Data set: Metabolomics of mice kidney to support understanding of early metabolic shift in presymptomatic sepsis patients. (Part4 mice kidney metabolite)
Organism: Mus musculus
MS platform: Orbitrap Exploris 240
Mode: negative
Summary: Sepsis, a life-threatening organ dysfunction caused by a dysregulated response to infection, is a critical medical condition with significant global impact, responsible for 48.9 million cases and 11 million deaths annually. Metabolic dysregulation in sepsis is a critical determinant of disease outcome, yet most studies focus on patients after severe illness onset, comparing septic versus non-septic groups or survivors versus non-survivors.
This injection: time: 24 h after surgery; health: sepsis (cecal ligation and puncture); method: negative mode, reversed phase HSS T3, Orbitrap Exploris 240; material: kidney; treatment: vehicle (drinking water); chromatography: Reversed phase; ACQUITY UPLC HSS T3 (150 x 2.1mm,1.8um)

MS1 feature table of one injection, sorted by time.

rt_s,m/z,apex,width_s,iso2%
411,693.419,1.8e5,3,-
411,543.316,1.3e5,3,-
411,414.186,1.3e5,3,-
411,230.140,1.3e5,3,-
411,414.046,1.2e5,6,-
411,413.131,1.1e5,6,-
411,396.160,1.1e5,3,-
411,636.399,1.0e5,2,-
411,418.083,1.0e5,4,-
411,644.208,1.0e5,3,-
411,770.368,9.7e4,3,-
411,406.084,8.5e4,3,-
411,472.228,8.4e4,5,-
411,440.219,8.2e4,3,-
411,247.119,7.3e4,3,-
411,367.052,6.7e4,4,-
412,415.256,3.4e5,4,-
412,401.240,2.6e5,9,-
412,674.374,2.5e5,3,-
412,679.404,2.1e5,4,-
412,624.268,2.0e5,3,-
412,437.217,1.8e5,9,-
412,614.239,1.7e5,3,-
412,372.214,1.7e5,3,-
412,692.255,1.6e5,3,-
412,542.245,1.4e5,3,-
412,464.235,1.1e5,8,-
412,428.251,1.1e5,6,-
412,491.248,7.0e4,2,-
413,131.071,4.5e5,3,-
413,529.281,4.3e5,3,-
413,591.793,3.6e5,3,-
413,515.234,3.0e5,9,-
413,626.356,2.8e5,3,-
413,377.081,2.2e5,5,40
413,340.224,1.9e5,3,-
413,394.198,1.8e5,3,-
413,462.186,1.6e5,3,-
413,384.170,1.5e5,3,-
413,500.309,9.9e4,3,-
413,614.302,9.8e4,3,-
413,709.341,9.7e4,2,-
413,402.020,9.2e4,4,-
413,536.285,8.0e4,3,-
413,585.325,7.4e4,3,-
413,171.066,3.7e5,3,-
413,443.251,3.6e5,3,-
413,514.325,3.5e5,3,-
413,703.869,3.3e5,3,-
413,755.869,2.9e5,3,-
413,172.098,2.4e5,3,-
413,127.076,2.1e5,3,-
413,545.276,1.3e5,2,-
413,588.342,1.3e5,4,-
413,628.316,9.7e4,5,-
413,347.134,8.1e4,4,-
413,575.354,6.7e4,3,-
414,371.230,3.3e5,6,-
414,501.197,2.4e5,2,-
414,387.204,2.3e5,3,-
414,349.150,2.0e5,3,-
414,433.209,1.3e5,3,-
414,673.822,1.3e5,3,-
414,521.298,1.3e5,3,-
414,350.152,1.2e5,2,-
414,463.144,1.2e5,3,-
414,423.180,1.1e5,2,-
414,450.200,9.0e4,3,-
414,411.261,7.0e4,4,-
415,330.203,4.5e5,3,-
415,289.140,3.2e5,3,-
415,405.214,2.1e5,5,-
415,243.135,1.7e5,3,-
415,616.801,1.7e5,3,-
415,357.128,1.6e5,3,-
415,428.200,1.5e5,5,-
415,444.196,1.3e5,3,-
415,562.267,1.0e5,3,-
415,198.113,9.2e4,4,-
415,449.241,8.4e4,4,-
415,943.986,8.2e4,3,-
415,650.813,4.9e5,3,-
415,454.267,3.8e5,3,-
415,516.286,3.6e5,3,-
415,642.333,3.4e5,3,-
415,556.274,3.1e5,3,-
415,564.317,2.9e5,3,-
415,528.341,2.3e5,3,-
415,648.292,2.3e5,3,-
415,206.082,1.7e5,3,-
415,591.336,1.6e5,3,-
415,675.311,1.6e5,3,-
415,658.321,1.6e5,3,-
415,726.308,1.4e5,3,-
415,414.186,1.3e5,3,-
415,574.346,1.1e5,3,-
415,566.315,9.9e4,3,-
415,950.463,9.4e4,3,-
416,626.353,2.6e5,3,-
416,430.160,2.6e5,3,-
